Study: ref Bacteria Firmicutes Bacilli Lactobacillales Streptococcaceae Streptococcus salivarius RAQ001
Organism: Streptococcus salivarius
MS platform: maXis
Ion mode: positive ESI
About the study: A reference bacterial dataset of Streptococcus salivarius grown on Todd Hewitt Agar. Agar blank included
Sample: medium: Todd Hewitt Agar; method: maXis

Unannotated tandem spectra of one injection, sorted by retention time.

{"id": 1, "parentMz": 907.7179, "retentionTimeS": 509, "masses": [87.043,117.964,120.000,198.892,203.125,229.045,240.759,318.918,328.042,333.204,337.222,339.225,343.224,366.175,410.680,465.355,465.410,466.265,466.358,467.366,468.366,567.105,577.214,607.553,671.272,673.097,694.791,884.273], "heights": [13.2,7.0,10.1,7.2,8.1,8.7,7.0,13.9,9.6,11.3,6.8,9.2,10.3,8.1,7.4,100.0,9.8,11.5,30.6,11.8,8.2,7.2,8.9,7.5,7.2,7.0,9.2,7.0]}

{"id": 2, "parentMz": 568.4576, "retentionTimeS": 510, "masses": [76.067,96.080,102.093,123.117,124.118,124.140,125.119,132.983,187.112,196.106,214.118,242.282,275.934,300.814,311.294,312.300,328.312,329.322,353.276,366.963,368.350,369.356,374.738,393.279,394.359,472.769,510.982,568.452], "heights": [15.1,12.1,12.1,43.1,13.4,11.4,13.4,12.3,13.4,12.3,11.9,10.8,11.0,12.5,74.1,19.0,19.6,11.4,12.5,10.8,100.0,59.5,14.9,11.9,11.4,15.3,12.1,19.8]}

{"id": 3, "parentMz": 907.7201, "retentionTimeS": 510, "masses": [97.096,162.047,210.057,234.772,249.065,260.811,309.233,348.288,354.283,404.155,418.662,433.206,435.310,463.329,465.356,466.355,466.535,467.381,469.985,519.243,553.262,579.245,632.969,643.147,650.863,754.476,850.870,905.036], "heights": [18.3,9.9,18.1,10.2,10.4,9.9,10.4,12.4,10.6,10.2,10.4,11.5,12.4,11.3,100.0,37.9,14.7,10.4,11.7,10.6,11.5,11.3,11.5,10.6,12.9,10.6,15.3,11.1]}

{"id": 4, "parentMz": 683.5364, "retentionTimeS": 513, "masses": [97.116,134.019,166.159,211.208,219.949,286.037,312.043,339.258,352.262,353.266,354.273,373.166,375.023,421.160,465.359,466.351,520.259,538.217,591.196,608.170,612.412,645.236,656.042,663.471,679.408,680.435,681.026,681.420], "heights": [11.2,12.1,13.8,15.4,13.5,14.3,10.2,14.5,13.5,100.0,19.2,9.3,9.7,10.4,10.9,10.9,8.8,9.7,10.2,8.8,11.4,12.8,11.2,11.2,16.9,10.4,8.8,13.5]}

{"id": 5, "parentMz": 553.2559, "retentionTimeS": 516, "masses": [117.957,119.891,123.039,163.134,187.147,221.077,222.009,223.067,239.152,245.122,249.985,282.287,283.176,293.975,328.092,335.312,337.302,339.094,371.072,419.177,421.201,485.369,532.435,535.113,550.623,550.632,551.638,553.252], "heights": [7.8,8.5,11.4,6.9,7.5,7.0,7.2,6.7,9.4,5.8,9.1,9.9,6.9,8.5,6.7,9.2,9.9,8.0,7.2,6.1,5.8,9.2,6.9,5.8,10.8,9.1,8.8,100.0]}

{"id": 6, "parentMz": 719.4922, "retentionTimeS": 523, "masses": [169.049,176.168,227.126,231.933,232.127,244.761,283.086,284.264,285.855,303.936,325.265,341.139,358.121,374.015,386.274,410.426,437.208,485.067,506.704,567.261,575.496,607.106,636.846,668.519,696.022,698.647,715.450,719.493], "heights": [10.3,11.1,8.8,6.6,9.8,9.5,10.4,7.3,7.5,6.8,9.1,9.9,7.8,9.1,10.1,9.1,8.6,8.6,8.0,6.6,7.8,9.3,9.5,7.8,6.6,11.8,9.0,100.0]}

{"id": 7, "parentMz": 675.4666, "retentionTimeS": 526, "masses": [99.081,125.094,164.926,178.910,202.183,268.157,283.261,286.841,311.254,315.184,317.149,329.083,350.042,350.210,350.354,351.216,352.202,433.128,454.768,465.347,562.296,585.881,611.956,672.009,672.498,673.444,673.567,675.468], "heights": [7.4,8.0,6.6,8.6,7.1,7.8,14.3,7.2,6.9,6.6,6.3,6.8,7.8,13.5,12.0,15.1,11.2,8.2,6.8,8.6,7.8,8.0,7.7,6.8,6.8,6.3,6.8,100.0]}

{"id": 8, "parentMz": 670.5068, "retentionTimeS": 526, "masses": [101.061,119.089,133.082,134.012,141.026,177.112,239.179,246.949,250.249,252.873,268.118,268.997,282.260,283.263,283.310,284.266,285.261,311.285,323.103,328.287,334.181,341.808,345.290,449.274,543.288,557.714,627.371,653.560], "heights": [14.4,12.2,10.4,13.8,10.9,11.8,9.3,16.4,12.0,11.3,10.0,15.6,11.6,100.0,12.9,12.9,12.2,14.7,10.0,9.3,12.2,10.0,12.4,12.9,10.9,9.3,12.0,10.7]}

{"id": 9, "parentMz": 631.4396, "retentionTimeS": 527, "masses": [59.949,176.066,178.156,184.891,196.012,245.112,283.042,284.265,285.264,302.178,327.179,348.248,350.209,360.756,377.047,383.315,388.979,419.330,435.954,458.294,462.128,496.106,518.718,528.749,531.931,532.968,589.047,631.441], "heights": [7.6,6.1,5.3,6.2,6.5,7.0,10.3,8.5,7.6,7.9,5.2,7.7,7.6,7.6,5.9,5.8,6.8,5.2,5.7,7.0,6.3,5.0,6.5,6.3,5.0,6.6,6.2,100.0]}

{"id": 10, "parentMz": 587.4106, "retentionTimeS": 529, "masses": [162.052,164.080,165.161,181.153,184.889,193.062,203.097,284.311,285.274,286.827,313.270,319.987,332.279,360.431,383.968,384.982,421.266,438.660,447.333,461.892,524.160,526.155,543.385,552.374,583.910,585.371,585.900,587.413], "heights": [6.5,5.6,8.6,8.1,10.2,4.6,6.8,11.1,8.3,8.0,6.8,6.1,5.9,7.2,6.1,5.3,10.4,7.3,5.6,7.2,8.4,5.7,4.3,10.0,7.2,8.1,8.1,100.0]}

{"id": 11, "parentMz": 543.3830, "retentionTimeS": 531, "masses": [110.963,165.087,184.886,199.150,230.093,250.054,256.268,288.147,300.118,311.287,337.043,345.763,348.956,360.948,367.184,376.730,425.294,427.778,440.803,444.282,452.148,464.459,489.411,497.661,497.998,524.133,540.530,543.386], "heights": [7.1,7.0,6.6,5.6,7.7,8.2,10.1,7.2,7.1,6.7,6.0,7.5,6.3,6.8,7.1,7.6,8.7,8.4,5.6,8.4,7.1,8.1,8.4,5.8,5.6,8.4,7.5,100.0]}

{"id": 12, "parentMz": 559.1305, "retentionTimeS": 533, "masses": [164.939,168.032,175.130,184.883,185.083,208.065,221.009,224.060,225.058,231.957,270.041,288.206,289.896,291.214,299.055,301.056,309.237,359.051,361.009,371.094,373.150,373.235,394.206,424.311,543.769,556.489,557.363,559.131], "heights": [10.2,7.5,7.5,14.3,7.7,7.8,10.5,8.6,13.5,11.5,9.1,7.4,7.5,8.3,8.3,7.5,9.1,7.5,8.6,8.9,7.5,8.9,8.2,10.5,7.7,10.4,11.0,100.0]}

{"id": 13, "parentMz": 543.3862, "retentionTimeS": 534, "masses": [124.107,149.135,175.025,192.085,203.057,210.011,216.124,261.219,284.285,286.299,287.149,296.897,302.143,311.294,313.302,342.996,358.230,360.073,371.160,378.867,409.134,446.195,449.413,485.317,487.316,525.349,541.540,543.387], "heights": [11.5,6.7,7.0,8.8,6.7,7.6,8.1,9.3,10.0,7.3,10.2,9.0,7.8,13.3,9.4,7.9,6.7,9.0,7.2,9.7,9.0,7.6,6.9,9.1,6.7,10.7,6.9,100.0]}

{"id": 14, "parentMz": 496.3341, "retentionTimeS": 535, "masses": [133.086,156.010,174.080,178.113,179.102,195.095,213.006,222.907,250.174,271.170,283.066,283.265,283.292,284.272,285.284,319.906,343.136,347.195,379.293,405.876,420.943,425.774,431.012,455.319,484.555,494.221,494.544,496.337], "heights": [28.6,28.6,30.3,34.5,29.8,33.3,49.4,32.7,31.5,36.9,31.5,100.0,42.8,63.7,38.7,27.4,34.5,40.5,42.3,35.1,31.0,36.3,29.2,28.6,28.0,32.2,32.7,53.6]}

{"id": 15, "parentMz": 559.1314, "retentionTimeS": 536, "masses": [91.069,181.949,184.905,224.060,254.139,270.963,284.130,285.005,300.232,301.173,301.212,302.215,305.226,353.087,371.198,376.217,418.992,426.973,432.094,495.194,515.201,517.378,521.120,521.338,525.299,556.536,557.349,559.129], "heights": [8.0,8.3,11.0,6.3,10.8,6.6,9.1,10.4,8.0,6.3,100.0,6.5,6.6,6.6,9.1,7.1,7.3,7.4,7.0,7.0,9.0,6.6,7.0,11.0,9.1,8.0,16.5,20.1]}

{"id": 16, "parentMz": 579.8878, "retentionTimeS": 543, "masses": [88.046,146.032,162.052,203.122,205.193,282.277,283.143,285.818,299.186,301.220,305.153,319.205,334.130,343.147,368.366,395.241,401.291,404.327,415.241,417.350,424.243,448.313,465.316,465.355,483.007,538.295,577.357,577.462], "heights": [95.9,93.2,95.9,78.1,97.3,82.2,69.9,89.1,71.2,65.8,76.7,64.4,76.7,67.1,84.9,95.9,71.2,64.4,71.2,84.9,90.4,71.2,82.2,68.5,76.7,75.3,100.0,65.8]}

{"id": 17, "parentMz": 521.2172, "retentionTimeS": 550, "masses": [123.081,162.912,211.968,275.030,287.144,313.288,331.254,347.132,381.300,382.303,389.284,391.350,401.387,403.199,404.205,404.255,460.270,461.273,462.281,470.563,478.718,481.247,481.304,482.252,484.253,518.378,519.315,519.374], "heights": [12.4,11.3,16.1,8.0,7.0,12.0,10.7,9.3,35.7,11.1,7.2,10.1,12.2,9.3,15.1,14.2,9.5,7.4,8.5,7.4,8.0,100.0,14.6,17.7,10.9,8.7,13.2,9.9]}

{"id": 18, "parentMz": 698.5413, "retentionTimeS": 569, "masses": [111.078,132.104,134.107,135.091,162.911,175.094,176.063,177.114,206.936,211.095,223.150,229.117,255.125,267.168,268.264,291.078,311.296,312.299,313.297,342.789,388.798,400.344,531.270,547.796,560.981,577.519,655.023,680.497], "heights": [13.2,10.5,11.2,14.9,12.3,11.9,10.1,11.0,11.9,11.4,13.8,16.5,12.3,10.1,10.5,13.4,100.0,36.9,13.8,11.6,10.8,12.1,13.0,13.6,12.3,11.2,10.1,10.5]}

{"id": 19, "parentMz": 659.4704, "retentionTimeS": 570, "masses": [107.968,111.087,133.082,145.905,175.038,177.048,227.201,243.127,273.127,285.244,295.186,301.104,302.831,311.297,313.287,330.390,337.960,350.239,367.066,412.749,421.286,475.058,480.564,492.914,629.558,657.305,657.560,659.470], "heights": [5.3,6.3,5.3,4.3,5.9,5.4,4.5,6.2,5.2,5.5,4.7,4.4,4.2,4.2,5.9,3.9,4.6,4.4,6.4,4.1,4.1,4.6,4.9,5.4,5.5,4.8,4.1,100.0]}

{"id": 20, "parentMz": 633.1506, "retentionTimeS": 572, "masses": [107.970,146.934,184.886,207.114,221.112,227.049,283.052,284.051,284.104,285.014,286.011,299.059,300.061,341.211,343.011,343.987,356.066,359.029,361.028,371.103,374.096,381.196,442.131,517.980,585.218,619.548,631.389,633.148], "heights": [13.8,12.0,10.5,11.3,13.0,18.2,13.6,11.1,11.9,20.1,12.0,11.1,10.3,13.2,10.1,10.1,24.1,10.5,11.3,11.1,11.5,11.5,10.3,13.2,11.3,11.3,18.4,100.0]}

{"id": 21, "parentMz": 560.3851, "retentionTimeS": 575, "masses": [124.124,132.981,176.068,177.122,186.894,197.007,197.043,205.190,226.947,254.094,288.932,291.083,347.142,403.207,403.248,404.205,421.045,457.511,459.261,460.273,473.413,511.018,515.324,515.400,536.355,537.852,543.375,558.413], "heights": [13.2,8.4,10.9,12.8,8.4,9.0,10.1,10.1,8.6,8.8,9.9,11.3,36.8,100.0,9.4,12.2,9.2,9.7,24.6,23.9,9.9,8.6,14.9,9.7,9.0,11.1,9.5,10.1]}

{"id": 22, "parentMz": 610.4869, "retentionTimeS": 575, "masses": [87.044,89.057,95.089,123.077,146.915,149.072,162.926,183.941,184.884,201.023,203.102,212.791,213.093,259.888,283.268,299.268,300.749,303.988,309.317,311.294,312.296,313.305,343.139,360.303,371.165,389.237,429.272,441.207], "heights": [10.7,11.3,13.1,10.4,12.2,12.0,8.9,10.0,9.5,11.1,13.6,10.7,9.7,10.9,24.0,10.4,10.2,9.5,10.7,100.0,20.8,10.0,9.5,8.9,9.5,10.7,9.3,9.7]}

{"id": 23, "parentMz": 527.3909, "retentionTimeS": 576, "masses": [63.034,118.089,155.086,161.132,163.144,182.897,242.041,243.131,259.103,265.300,267.126,271.150,282.277,284.808,296.058,302.154,308.245,415.229,441.291,450.231,465.776,494.686,507.819,519.089,524.252,525.290,525.336,527.391], "heights": [3.8,5.4,5.4,3.9,3.9,5.0,5.5,3.7,4.8,4.2,4.0,5.6,6.4,5.0,3.8,4.9,3.5,4.9,4.0,5.3,5.0,3.8,5.4,3.5,3.6,3.5,4.5,100.0]}

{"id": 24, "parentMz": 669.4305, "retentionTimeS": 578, "masses": [87.045,145.085,145.123,189.132,200.119,201.127,203.127,204.155,211.072,215.152,224.084,229.140,233.180,242.282,259.164,287.185,366.914,415.220,447.708,450.202,454.726,581.353,623.578,653.470,654.469,666.522,667.409,669.430], "heights": [26.9,22.9,16.0,15.1,38.9,13.4,25.5,13.9,17.5,16.7,13.9,25.0,31.6,14.4,19.1,19.3,13.0,16.3,14.1,13.9,13.7,15.1,13.9,19.1,19.6,15.3,14.6,100.0]}

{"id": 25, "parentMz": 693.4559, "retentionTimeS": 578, "masses": [83.870,167.106,171.108,191.183,193.087,209.076,210.161,211.094,217.096,224.087,227.130,277.177,284.816,311.322,412.451,433.372,437.215,483.401,485.975,505.351,506.366,530.987,578.505,625.933,690.447,691.461,691.521,693.455], "heights": [11.0,7.8,8.0,8.0,7.8,16.1,9.3,19.5,8.1,7.5,12.2,8.4,11.3,8.7,8.9,7.5,9.3,9.5,8.1,32.0,9.9,8.6,7.7,10.2,9.2,12.3,12.3,100.0]}

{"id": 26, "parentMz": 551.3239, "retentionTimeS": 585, "masses": [119.913,137.128,143.104,169.124,193.078,237.109,243.974,249.235,269.141,283.266,284.811,285.815,289.263,296.260,297.236,303.157,325.717,330.246,337.061,372.740,381.299,391.881,436.269,471.089,497.395,539.444,548.848,551.328], "heights": [8.7,9.3,5.9,6.5,8.6,6.1,5.5,7.9,7.1,7.8,9.6,6.5,5.5,8.9,8.6,7.3,8.7,6.1,5.8,7.4,5.7,7.7,5.7,6.6,5.7,9.3,7.9,100.0]}

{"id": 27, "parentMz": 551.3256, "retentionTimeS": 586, "masses": [104.988,132.988,164.926,177.067,177.112,177.143,181.954,183.141,286.814,288.265,298.344,334.286,337.959,354.976,372.874,382.167,426.082,443.172,452.139,453.819,460.257,467.463,489.781,509.388,536.290,549.354,549.444,551.325], "heights": [3.7,3.7,4.3,4.1,4.4,5.0,5.0,3.9,3.4,4.1,10.2,3.6,3.9,4.3,3.9,4.1,3.5,3.4,3.7,4.4,4.9,3.9,4.5,3.7,3.5,3.5,3.7,100.0]}

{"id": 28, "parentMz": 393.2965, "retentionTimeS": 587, "masses": [45.004,49.987,107.966,109.099,121.030,121.045,129.072,148.953,149.023,150.026,151.025,184.905,189.157,203.145,203.181,227.036,293.215,331.149,343.330,379.304,391.220,393.296], "heights": [10.5,7.5,7.2,9.7,9.4,11.7,9.7,8.7,100.0,28.4,9.0,10.4,7.9,7.2,7.7,11.2,5.7,9.9,6.5,5.0,6.0,18.6]}

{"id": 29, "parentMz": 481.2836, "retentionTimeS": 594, "masses": [107.970,131.083,133.089,161.021,176.071,184.888,190.911,193.087,199.125,207.077,214.019,219.030,243.140,266.197,296.903,311.155,317.205,343.994,369.981,381.114,413.254,430.760,439.305,459.328,461.294,461.781,479.430,481.283], "heights": [6.1,10.5,5.9,8.2,5.1,9.3,9.1,7.7,9.2,4.5,6.6,4.6,6.1,6.2,5.1,7.4,4.9,5.9,5.5,6.5,6.4,6.9,5.8,5.5,9.2,7.2,6.9,100.0]}

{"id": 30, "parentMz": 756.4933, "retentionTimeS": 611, "masses": [87.042,145.087,177.125,183.017,190.016,190.904,200.127,201.118,203.127,214.136,215.140,229.149,233.177,244.164,256.836,258.162,261.169,284.807,287.184,292.943,330.047,348.774,399.215,506.771,548.657,589.297,610.123,756.489], "heights": [17.2,19.2,24.4,16.1,18.6,16.1,15.0,17.2,43.6,23.3,20.3,18.3,15.6,18.1,17.8,17.8,44.7,25.3,16.1,17.8,18.3,19.2,18.3,15.3,19.2,15.3,15.6,100.0]}

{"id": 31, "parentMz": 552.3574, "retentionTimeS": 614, "masses": [118.087,123.114,124.113,131.087,162.048,162.903,195.130,219.036,242.136,249.887,274.158,281.279,282.270,282.922,284.814,315.155,329.342,354.268,356.320,382.291,387.165,403.229,461.905,549.332,549.425,550.283,550.627,552.360], "heights": [13.2,12.7,21.7,12.7,13.4,11.8,11.5,11.5,12.9,12.9,12.2,12.2,14.1,11.5,10.9,12.2,14.1,11.5,16.2,11.8,11.1,11.8,12.7,11.5,12.0,13.4,47.6,100.0]}

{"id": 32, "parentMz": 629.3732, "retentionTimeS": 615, "masses": [87.044,111.126,138.975,157.122,162.041,180.912,184.888,210.056,223.204,230.135,239.108,318.871,327.930,346.795,355.972,393.973,417.248,448.330,461.320,462.982,515.467,524.392,526.470,565.467,607.077,626.374,627.335,629.370], "heights": [11.9,13.9,9.7,9.3,10.4,13.0,9.9,9.5,9.5,10.6,11.3,9.7,11.1,10.8,9.5,11.7,9.5,9.5,9.3,10.0,9.3,9.9,10.9,12.6,10.8,11.3,9.5,100.0]}

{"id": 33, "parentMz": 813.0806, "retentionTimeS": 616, "masses": [80.945,117.095,156.092,186.126,215.144,229.138,235.162,241.725,244.167,245.168,253.166,262.190,273.190,273.216,287.683,291.217,302.213,306.815,321.019,387.228,494.252,563.380,575.433,603.409,640.427,719.473,744.989,807.099], "heights": [42.9,84.6,46.3,87.3,100.0,51.0,56.4,45.6,39.6,52.3,48.3,38.3,47.7,42.9,47.7,55.7,51.0,44.3,39.6,38.3,40.3,47.7,38.3,47.0,46.3,49.0,38.9,40.9]}

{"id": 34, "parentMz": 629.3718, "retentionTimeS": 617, "masses": [87.040,102.947,111.078,146.094,162.049,170.074,203.125,265.254,284.807,295.159,295.993,311.281,319.212,327.883,335.006,405.771,408.784,413.254,413.702,493.240,501.375,516.320,553.898,554.404,626.936,627.395,627.529,629.372], "heights": [13.3,15.8,12.6,14.7,14.7,10.6,10.3,14.0,18.3,11.2,10.3,11.5,11.0,11.2,17.0,11.9,13.5,12.2,9.9,10.6,10.6,13.1,10.6,9.9,10.3,16.5,11.0,100.0]}

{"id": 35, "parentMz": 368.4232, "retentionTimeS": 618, "masses": [113.133,118.065,130.973,146.910,176.065,183.181,184.171,184.192,243.062,246.140,261.267,268.273,324.321,325.326,349.316,355.327,368.424], "heights": [6.4,13.3,9.3,8.1,8.9,9.1,14.1,7.8,9.5,7.8,5.2,7.4,28.8,27.4,10.5,7.8,100.0]}

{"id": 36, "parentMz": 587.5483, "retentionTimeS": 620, "masses": [90.976,101.069,130.160,135.001,157.107,184.891,190.043,199.175,271.140,277.047,285.848,292.756,300.831,304.830,330.198,344.754,348.154,414.702,417.378,424.917,472.215,531.517,539.822,574.399,582.234,584.404,585.351,587.546], "heights": [4.3,4.7,4.7,3.9,4.7,3.4,5.3,3.4,3.7,5.2,3.4,4.4,3.4,3.4,3.6,4.4,3.9,3.4,3.4,4.0,5.3,4.2,3.5,4.7,3.9,4.4,3.7,100.0]}

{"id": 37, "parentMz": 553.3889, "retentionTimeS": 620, "masses": [80.949,85.104,89.008,107.964,124.114,149.028,160.031,176.065,177.123,203.184,212.061,216.101,216.923,270.280,280.273,282.293,295.911,296.256,299.110,323.950,354.863,385.192,537.529,550.283,550.630,551.373,551.632,553.391], "heights": [14.0,9.4,12.0,12.4,8.8,12.2,8.7,8.7,14.8,9.2,11.7,8.8,11.3,10.6,11.0,10.1,9.0,9.4,8.7,11.5,8.8,9.7,10.4,10.6,17.1,22.3,14.0,100.0]}

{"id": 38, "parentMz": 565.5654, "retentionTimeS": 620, "masses": [97.102,115.075,165.138,183.044,207.131,229.042,230.896,251.130,281.179,281.294,281.339,282.277,283.282,286.188,286.992,299.308,300.306,302.865,309.324,310.308,311.312,327.333,525.148,535.333,549.555,562.318,563.364,565.565], "heights": [10.1,10.3,10.7,9.8,9.6,11.5,11.5,8.9,16.8,14.8,11.0,100.0,13.4,9.1,9.1,24.2,8.8,9.1,18.6,79.7,18.9,17.4,9.4,10.0,11.0,18.9,10.7,11.7]}

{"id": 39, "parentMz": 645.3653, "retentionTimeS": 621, "masses": [132.109,159.893,176.063,242.855,252.891,313.273,316.285,320.955,361.156,363.164,379.122,397.160,400.129,401.223,417.333,437.223,449.404,459.276,479.331,488.567,488.949,583.357,623.431,631.274,643.444,643.530,643.636,645.365], "heights": [12.6,11.4,10.9,10.4,14.0,11.1,12.8,10.4,11.8,13.0,11.4,11.8,12.6,11.1,12.8,14.7,10.9,17.6,11.1,10.9,15.0,13.0,14.5,15.2,10.6,15.0,15.7,100.0]}

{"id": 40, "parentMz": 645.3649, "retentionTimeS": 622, "masses": [80.945,98.982,124.084,140.903,140.962,170.967,184.921,191.029,199.133,219.174,261.139,267.893,307.254,348.822,363.170,409.122,419.238,432.358,484.349,487.421,516.347,561.348,569.326,603.453,641.957,642.416,643.483,645.364], "heights": [11.9,11.4,14.5,15.7,13.6,11.9,12.9,11.2,15.7,13.6,13.3,14.5,12.9,11.7,13.1,11.7,14.3,12.4,11.7,11.7,13.6,11.7,13.1,13.3,11.4,18.3,13.8,100.0]}

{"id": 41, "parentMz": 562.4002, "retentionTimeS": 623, "masses": [138.984,183.055,199.897,229.162,234.925,279.767,281.291,282.278,299.306,307.110,309.327,310.315,327.334,363.096,363.171,363.240,364.173,403.192,405.179,408.776,419.232,420.237,421.245,475.294,559.385,559.515,560.393,560.517], "heights": [16.0,15.1,14.2,13.7,16.2,13.5,22.7,74.1,18.8,46.5,24.0,74.1,23.3,15.8,100.0,17.8,42.3,14.4,13.0,13.3,36.4,42.8,18.5,38.9,23.1,50.1,13.3,46.7]}

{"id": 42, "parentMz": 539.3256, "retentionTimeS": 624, "masses": [175.030,178.902,184.883,206.136,256.261,257.261,274.275,281.290,282.277,283.284,284.292,299.306,311.294,311.864,354.129,385.164,441.217,441.453,442.223,459.877,467.364,497.277,498.280,498.352,499.270,536.617,537.340,539.325], "heights": [4.3,4.5,4.3,4.6,9.7,4.6,4.1,8.2,20.5,14.0,6.0,8.5,4.7,4.1,4.5,4.2,23.3,4.9,6.7,4.2,4.6,100.0,41.3,6.6,14.8,4.8,4.5,15.2]}

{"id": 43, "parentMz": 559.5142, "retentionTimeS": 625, "masses": [89.062,125.023,135.024,159.139,166.098,167.091,175.033,199.164,208.877,226.989,315.229,318.964,325.125,342.182,363.170,364.172,365.175,373.195,419.231,429.256,433.475,457.285,503.420,514.240,515.324,543.019,557.449,559.516], "heights": [10.0,10.1,8.6,7.7,7.6,8.0,7.4,7.4,8.3,9.8,9.5,8.2,7.6,8.0,17.6,9.8,9.8,7.9,18.9,14.4,9.1,9.7,7.4,8.2,17.6,7.9,13.3,100.0]}

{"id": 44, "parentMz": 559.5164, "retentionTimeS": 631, "masses": [82.944,117.091,132.983,140.044,141.076,158.018,176.082,178.907,184.886,203.896,213.064,226.947,283.270,288.196,293.866,295.098,306.377,312.697,336.901,337.112,371.267,446.354,473.072,479.780,494.990,500.308,515.315,559.516], "heights": [2.6,2.2,2.1,3.0,2.5,2.4,2.9,2.0,2.8,2.6,2.3,2.3,2.6,2.4,3.2,2.8,2.0,2.2,2.2,2.2,2.5,2.4,2.2,2.2,2.1,2.5,3.4,100.0]}

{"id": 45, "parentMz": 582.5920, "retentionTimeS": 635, "masses": [134.999,140.974,142.971,174.051,175.038,271.281,281.297,282.278,282.972,283.284,284.810,299.180,299.271,299.305,300.313,308.974,310.314,312.040,330.057,364.253,412.850,416.258,458.153,497.267,537.386,537.531,559.852,580.354], "heights": [11.2,12.6,11.7,13.9,11.0,11.9,37.7,100.0,16.0,21.1,15.1,14.4,11.2,41.6,12.1,11.5,11.7,11.2,11.5,13.3,11.9,15.1,13.7,16.2,12.1,17.7,14.8,16.0]}

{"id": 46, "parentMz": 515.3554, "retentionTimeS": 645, "masses": [95.089,135.002,169.901,170.092,174.198,181.951,184.832,184.889,200.009,205.110,217.195,228.227,243.282,256.267,256.308,257.266,267.194,284.291,285.294,321.208,330.849,337.972,344.994,414.241,461.392,469.303,513.509,515.353], "heights": [18.8,18.8,17.5,15.9,14.8,13.2,16.1,19.6,13.2,13.5,16.9,14.6,12.7,15.6,13.5,13.0,13.5,18.0,17.5,18.0,14.3,13.0,13.2,13.0,15.3,13.2,20.6,100.0]}

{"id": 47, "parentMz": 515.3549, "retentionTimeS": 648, "masses": [88.899,107.977,140.956,174.022,175.032,176.070,244.842,252.876,256.262,257.262,264.032,283.265,284.261,307.073,312.173,312.339,318.790,336.802,345.127,364.792,401.172,408.788,432.226,457.400,469.361,503.599,512.499,515.354], "heights": [11.5,12.6,11.1,14.9,13.7,13.5,11.5,13.7,26.6,12.9,11.3,26.2,19.5,12.4,12.2,10.9,12.4,14.2,14.2,10.9,11.1,12.9,14.0,13.5,11.1,11.5,21.5,100.0]}

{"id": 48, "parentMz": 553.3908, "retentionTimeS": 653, "masses": [128.952,177.109,185.184,210.045,216.925,225.037,226.950,236.182,242.282,263.198,282.276,282.311,285.023,311.219,312.175,313.181,314.184,315.179,349.183,387.130,509.510,519.162,531.335,550.626,550.760,551.362,551.626,553.387], "heights": [8.2,5.4,5.3,6.4,6.6,6.8,6.6,4.8,5.5,7.6,11.4,6.5,4.7,4.5,13.1,100.0,21.6,5.1,4.8,4.8,5.0,4.4,5.1,27.1,4.9,6.1,10.7,48.1]}

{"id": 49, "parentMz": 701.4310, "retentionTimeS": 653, "masses": [115.071,158.965,165.118,174.022,198.993,200.919,203.137,206.131,215.141,233.175,234.949,257.953,353.786,359.206,391.878,399.152,427.129,437.870,447.725,458.281,515.318,637.437,645.371,650.423,698.468,698.947,699.435,701.430], "heights": [6.6,6.7,5.8,5.9,6.1,6.5,5.8,5.7,12.4,6.1,6.1,7.1,5.9,7.5,5.5,6.3,5.6,5.9,5.5,7.3,5.7,5.9,7.0,5.8,7.1,10.3,9.0,100.0]}

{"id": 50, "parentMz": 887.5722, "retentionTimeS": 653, "masses": [86.093,184.892,190.049,247.118,284.815,286.242,314.285,333.995,336.197,350.995,375.986,423.112,460.684,467.038,480.834,545.802,553.401,554.372,586.132,587.047,589.018,601.926,631.340,633.360,634.486,745.717,850.599,887.569], "heights": [10.1,11.9,18.7,18.9,10.1,12.5,9.4,14.3,16.0,10.5,9.2,9.7,10.8,13.8,12.7,10.8,12.5,9.9,11.9,11.6,12.3,12.5,12.1,12.3,10.1,11.2,14.3,100.0]}

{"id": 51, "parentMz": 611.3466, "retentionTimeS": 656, "masses": [84.076,157.084,198.149,263.198,268.035,282.278,283.252,283.281,299.326,308.104,312.181,313.178,313.219,314.184,315.169,325.235,327.354,372.240,392.439,464.407,465.568,553.388,554.392,555.385,566.571,590.054,591.363,609.532], "heights": [8.6,8.2,10.4,6.9,7.6,9.0,6.4,6.6,6.6,7.3,9.0,100.0,12.6,17.6,15.1,6.8,8.9,8.3,8.2,7.6,7.7,43.3,26.3,25.3,7.7,9.7,6.5,8.3]}
